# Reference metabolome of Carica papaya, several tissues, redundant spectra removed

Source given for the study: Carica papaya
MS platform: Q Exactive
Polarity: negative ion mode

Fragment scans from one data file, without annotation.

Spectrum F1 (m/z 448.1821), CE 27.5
          M/Z    norm. int.
===========================
     288.0877            31
      71.0139            36
      61.9883          1000
      59.0138           113

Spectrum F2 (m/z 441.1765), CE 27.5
          M/Z    norm. int.
===========================
     325.0720           188
     253.0868            70
     220.1062            75
     219.1026          1000
     175.1130           737
     175.0251           273
     173.0974            82
     160.0896           430
     145.0662            59
     145.0298            85
     133.0146            59
     115.0024           193
     113.0232           117
     101.0231           223
      93.0332           116
      87.0074           208
      85.0281            62
      83.0125            81
      73.0327            65
      73.0281           275
      71.0169            69
      71.0125           269

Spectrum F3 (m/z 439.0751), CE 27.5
          M/Z    norm. int.
===========================
      96.9698           277
      96.9604          1000
      78.9591           113

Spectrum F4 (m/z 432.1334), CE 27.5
          M/Z    norm. int.
===========================
     432.1333           268
     345.1011            39
     270.0806            44
     183.0486           210
     150.0643            47
     149.0610          1000
     133.0145            21
     121.0661            37
     120.0127           244
      88.9882            20
      86.0248            62
      61.9883           168
      59.0138            20

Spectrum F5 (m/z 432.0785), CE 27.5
          M/Z    norm. int.
===========================
     175.0251           110
     115.0039            35
      87.0089            20
      71.0139            24
      61.9883          1000
      59.0138            33

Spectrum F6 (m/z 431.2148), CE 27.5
          M/Z    norm. int.
===========================
      88.9883            21
      61.9883          1000
      59.0138            36

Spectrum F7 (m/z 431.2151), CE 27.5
          M/Z    norm. int.
===========================
      88.9882            20
      61.9883          1000
      59.0138            35

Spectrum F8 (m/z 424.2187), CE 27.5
          M/Z    norm. int.
===========================
      61.9883           321
      59.0138          1000

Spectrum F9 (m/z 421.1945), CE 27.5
          M/Z    norm. int.
===========================
     383.1708            27
     379.1967            26
     358.1980            22
     130.0877            27
      71.0139            48
      61.9883          1000
      59.0138            82

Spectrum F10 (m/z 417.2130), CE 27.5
          M/Z    norm. int.
===========================
      61.9883            21
      59.0138          1000

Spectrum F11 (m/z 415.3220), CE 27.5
          M/Z    norm. int.
===========================
     415.3220          1000

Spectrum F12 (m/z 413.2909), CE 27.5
          M/Z    norm. int.
===========================
      59.0138          1000

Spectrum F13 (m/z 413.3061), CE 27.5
          M/Z    norm. int.
===========================
     413.3061          1000
      59.0138            51

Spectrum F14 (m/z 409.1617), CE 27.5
          M/Z    norm. int.
===========================
      88.9881          1000
      61.9884            34
      60.9931           135
      59.0137            57

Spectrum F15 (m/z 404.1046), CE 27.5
          M/Z    norm. int.
===========================
      61.9883          1000

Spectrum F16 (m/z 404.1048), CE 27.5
          M/Z    norm. int.
===========================
      61.9883          1000

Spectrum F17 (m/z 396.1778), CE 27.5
          M/Z    norm. int.
===========================
      61.9883          1000

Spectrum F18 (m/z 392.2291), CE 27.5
          M/Z    norm. int.
===========================
      61.9883          1000

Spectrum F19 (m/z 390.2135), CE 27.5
          M/Z    norm. int.
===========================
      61.9883          1000

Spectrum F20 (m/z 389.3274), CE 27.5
          M/Z    norm. int.
===========================
      59.0138          1000

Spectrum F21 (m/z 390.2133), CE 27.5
          M/Z    norm. int.
===========================
      61.9883          1000
      59.0138            35

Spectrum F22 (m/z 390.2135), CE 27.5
          M/Z    norm. int.
===========================
      61.9883          1000

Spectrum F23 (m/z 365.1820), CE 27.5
          M/Z    norm. int.
===========================
      61.9883            20
      59.0138          1000

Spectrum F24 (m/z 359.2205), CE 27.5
          M/Z    norm. int.
===========================
     359.2204           256
     278.2207           123
     277.2172          1000
      59.0138           228

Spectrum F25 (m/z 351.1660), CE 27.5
          M/Z    norm. int.
===========================
      59.0138          1000

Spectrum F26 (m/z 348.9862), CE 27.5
          M/Z    norm. int.
===========================
     207.9754            47
     206.9746           646
     205.9975            47
     205.0014            41
      61.9883          1000

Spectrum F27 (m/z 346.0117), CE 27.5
          M/Z    norm. int.
===========================
     205.0016            42
     204.0000           495
     203.0229            30
     202.0273            26
      61.9883          1000
      59.0138            60

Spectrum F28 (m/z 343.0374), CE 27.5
          M/Z    norm. int.
===========================
     343.0375            35
     202.0273           107
     201.0258          1000
     159.0152            33
     157.0359            56
      59.0138           785

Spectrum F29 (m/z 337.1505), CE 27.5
          M/Z    norm. int.
===========================
      59.0138          1000

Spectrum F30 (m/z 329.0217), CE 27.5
          M/Z    norm. int.
===========================
     329.0222            42
     311.0109            20
     201.0258           149
     188.0087           106
     187.0101          1000
     168.9997            53
     160.0166            55
     159.0152           651
     126.9891            22
     117.0046            42
      61.9882            25
      59.0138           440

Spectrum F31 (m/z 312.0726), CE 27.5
          M/Z    norm. int.
===========================
     312.0724           159
     195.0494            31
     194.0459           602
     150.0563           440
     135.0453            28
     107.0696            38
     106.0664          1000
      74.0247            27
      59.0138            24

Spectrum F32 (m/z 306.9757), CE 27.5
          M/Z    norm. int.
===========================
     306.9755           220
     207.9757            20
     206.9746           256
     165.9648            41
     164.9641           651
      61.9883          1000

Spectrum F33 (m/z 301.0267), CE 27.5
          M/Z    norm. int.
===========================
     301.0267           544
     259.0163            36
     201.0256           231
     160.0164            76
     159.0151          1000
     117.0046           132
     115.0253            74
      59.0138           888

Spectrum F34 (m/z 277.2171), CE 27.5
          M/Z    norm. int.
===========================
     277.2171          1000
      69.3934            18
      59.0138            24

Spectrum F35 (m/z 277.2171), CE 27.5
          M/Z    norm. int.
===========================
     277.2172          1000
      59.0138             8

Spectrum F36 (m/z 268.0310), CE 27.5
          M/Z    norm. int.
===========================
      61.9883          1000

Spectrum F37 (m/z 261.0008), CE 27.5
          M/Z    norm. int.
===========================
      61.9883          1000

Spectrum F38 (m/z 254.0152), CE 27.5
          M/Z    norm. int.
===========================
      61.9883          1000

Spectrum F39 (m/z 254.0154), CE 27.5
          M/Z    norm. int.
===========================
      61.9883          1000
      59.0138            40

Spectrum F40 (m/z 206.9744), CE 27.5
          M/Z    norm. int.
===========================
     206.9747            94
      61.9883          1000
      59.0138            20

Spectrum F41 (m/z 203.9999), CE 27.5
          M/Z    norm. int.
===========================
      61.9883          1000
      59.0138            48

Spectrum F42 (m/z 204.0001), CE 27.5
          M/Z    norm. int.
===========================
      61.9883          1000
      59.0138            50

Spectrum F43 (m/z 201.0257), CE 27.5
          M/Z    norm. int.
===========================
     201.0257           178
     159.0150            31
     157.0359            46
      59.0138          1000

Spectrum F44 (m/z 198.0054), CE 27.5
          M/Z    norm. int.
===========================
     198.0056           148
     175.0906            39
     162.8385            51
     149.0258            52
     148.0228           733
     100.0139            39
      63.9624          1000
      57.9755           105

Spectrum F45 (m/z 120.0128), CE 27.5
          M/Z    norm. int.
===========================
     120.0128          1000
     108.0219           292
      93.0348           415

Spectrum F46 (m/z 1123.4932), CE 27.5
          M/Z    norm. int.
===========================
    1123.4921           242
     482.2603            87
     481.2570          1000
     253.2171           331
     246.0469            20
     245.0430           716
     227.0328            32
     171.0066           167
     152.9961           593
      96.9697            36
      78.9591           513

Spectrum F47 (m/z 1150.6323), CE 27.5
          M/Z    norm. int.
===========================
     475.2663           100
     474.2626          1000
     278.2215            60
     277.2172           706
     214.0486            27
     196.0379            82
     171.0067            30
     152.9961            53
     140.0123            57

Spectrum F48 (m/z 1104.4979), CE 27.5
          M/Z    norm. int.
===========================
    1104.4965            29
     628.2140           244
     627.2112          1000
     586.1708            41
     572.1556            35
     552.1960           104
     551.1934           429
     540.1688            29
     536.1688            27
     535.1622            21
     496.1714            34
     495.1678           129
     481.1506            72
     476.2784            35
     452.1491            27
     279.2329            68
      78.9591            59

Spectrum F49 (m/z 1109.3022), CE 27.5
          M/Z    norm. int.
===========================
     770.2239            35
     769.2223           266
     339.0720            53
     315.0497            25
     314.0431           116
     299.0196            95
     271.0245            47
     243.0297            32
     224.0644            39
     223.0611          1000
     208.0378            68
     193.0143            26
     179.0713            34
     164.0480           331
     149.0246           469
     147.0454            28
     133.0145            35
     121.0297            80
     115.0039            47

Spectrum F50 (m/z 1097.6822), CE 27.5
          M/Z    norm. int.
===========================
     579.2709            53
     578.3489            33
     578.2715           288
     577.2692           270
     505.3127           103
     504.3093           846
     280.2364            86
     279.2328          1000
     242.0800            28
     225.0075            71
     164.9865            35
     152.9863            21
      94.9810            42
      80.9652           169
      79.9574            30
      78.9591            56

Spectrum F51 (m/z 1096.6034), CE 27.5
          M/Z    norm. int.
===========================
     578.2713           105
     577.2689          1000
     504.3091           160
     299.0438            28
     279.2327           208
     225.0074           147
     164.9864            70
     152.9863            37
     148.9915            39
     134.9759            28
     125.0246            23
     122.9760            34
      94.9809            86
      80.9652           314
      79.9574            54
      78.9859            26

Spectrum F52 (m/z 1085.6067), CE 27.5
          M/Z    norm. int.
===========================
     432.2237            64
     431.2203           635
     171.0067            26
     152.9960          1000
     150.9803            20
      96.9698            59
      78.9591           776

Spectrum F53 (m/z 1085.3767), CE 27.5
          M/Z    norm. int.
===========================
    1042.3889            86
    1041.3851           310
    1010.3629           225
    1009.3602          1000
     625.2322            92
     599.2505            38
     582.2451            50
     581.2411           271
     563.2296            26
     553.2457            45
     539.2290            49
     521.2206            35
     374.1507            41
     319.1303            48
     301.1184            42
     152.0719            45
     136.0406            27
     132.0457            35
     122.0615            26
     108.0821           130
     106.0664            28
     101.0248            25

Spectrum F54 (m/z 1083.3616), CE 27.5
          M/Z    norm. int.
===========================
    1040.3737            58
    1039.3700           218
    1008.3467           240
    1007.3448          1000
     964.3590            43
     963.3557           144
     579.2249            57
     535.2353            41
     355.0944            50
     337.0834            44
     311.1037           301
     309.0880            44
     283.1088           144
     281.0569            37
     269.0937            46
     267.1135            49
     239.1188            41
     188.0356            37
     160.0406            62
     150.0562            42
     122.0613            39
     101.0246            41

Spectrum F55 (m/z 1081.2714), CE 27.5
          M/Z    norm. int.
===========================
     772.2064            21
     771.2020           103
     316.0226            22
     300.0231            82
     299.0197          1000
     272.0279            41
     271.0245           533
     255.0297            30
     243.0297            23
     231.0298            43
     227.0350            36
     203.0352            35
     201.0195            58
     193.0507            77
     164.0118            25
     151.0038            37
     134.0375            71
     133.0145            37

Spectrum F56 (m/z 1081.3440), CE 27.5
          M/Z    norm. int.
===========================
     610.1508           149
     609.1475          1000
     301.0347           296
     300.0276           727
     272.0288            33
     271.0247           352
     255.0298           166
     243.0296            55
     178.9987            43
     151.0039            74

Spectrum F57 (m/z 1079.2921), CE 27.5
          M/Z    norm. int.
===========================
     770.2275            25
     769.2222           139
     739.2108            92
     314.0434            59
     309.0617           119
     299.0197            52
     284.0326            55
     271.0247            23
     255.0296            41
     227.0351            24
     223.0612           245
     194.0540            41
     193.0507          1000
     178.0271            31
     164.0481            76
     149.0611            58
     149.0246           122
     134.0376           695
     133.0145           439
     121.0297            23
     117.0348            37
     115.0039           210

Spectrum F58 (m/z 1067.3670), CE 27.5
          M/Z    norm. int.
===========================
    1024.3771            70
    1023.3749           302
     992.3530           192
     991.3499          1000
     607.2199           164
     581.2408            44
     563.2305           130
     545.2186            96
     519.2403            45
     503.2097            45
     412.1668            59
     354.1243            40
     340.1452            77
     285.1245            76
     267.1137            63
     241.1349            45
     239.1190            81
     213.1035            61
     168.0668            48
     134.0614            48
     106.0665           110
      94.0663            47

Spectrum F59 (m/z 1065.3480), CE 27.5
          M/Z    norm. int.
===========================
     594.1550           137
     593.1513          1000
     428.2012            22
     427.1973           226
     385.1865            30
     367.1761            48
     286.0439            45
     285.0403           610
     284.0326           437
     257.0454            42
     256.0358            35
     255.0298           318
     229.0506            78
     227.0351           186
     205.1234            38
     161.0458            38
     153.0922            23
     149.0456            21
     113.0247            44
     101.0246            90
      89.0245            26
      83.0139            28

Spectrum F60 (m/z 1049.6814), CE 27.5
          M/Z    norm. int.
===========================
     554.3472            60
     481.3128           100
     480.3094           954
     256.2362            75
     255.2329          1000
     224.0693            86
     168.0434            27
     152.9962            23
      78.9591           156

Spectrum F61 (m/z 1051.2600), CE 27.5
          M/Z    norm. int.
===========================
     771.2018            88
     755.2070            29
     316.0222            23
     300.0245           105
     299.0198          1000
     272.0281            42
     271.0246           598
     255.0298            42
     243.0298            26
     231.0299            46
     227.0350            42
     203.0351            41
     201.0194            61
     164.0118            26
     163.0403            36
     151.0039            40
     133.0145            70
     119.0505            34
     115.0039            31

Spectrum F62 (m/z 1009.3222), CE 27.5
          M/Z    norm. int.
===========================
     610.1508           145
     609.1474          1000
     399.1661            60
     301.0347           263
     300.0276           620
     272.0291            27
     271.0247           288
     255.0298           141
     243.0299            45
     178.9988            32
     175.1130            42
     160.0897            28
     151.0039            60
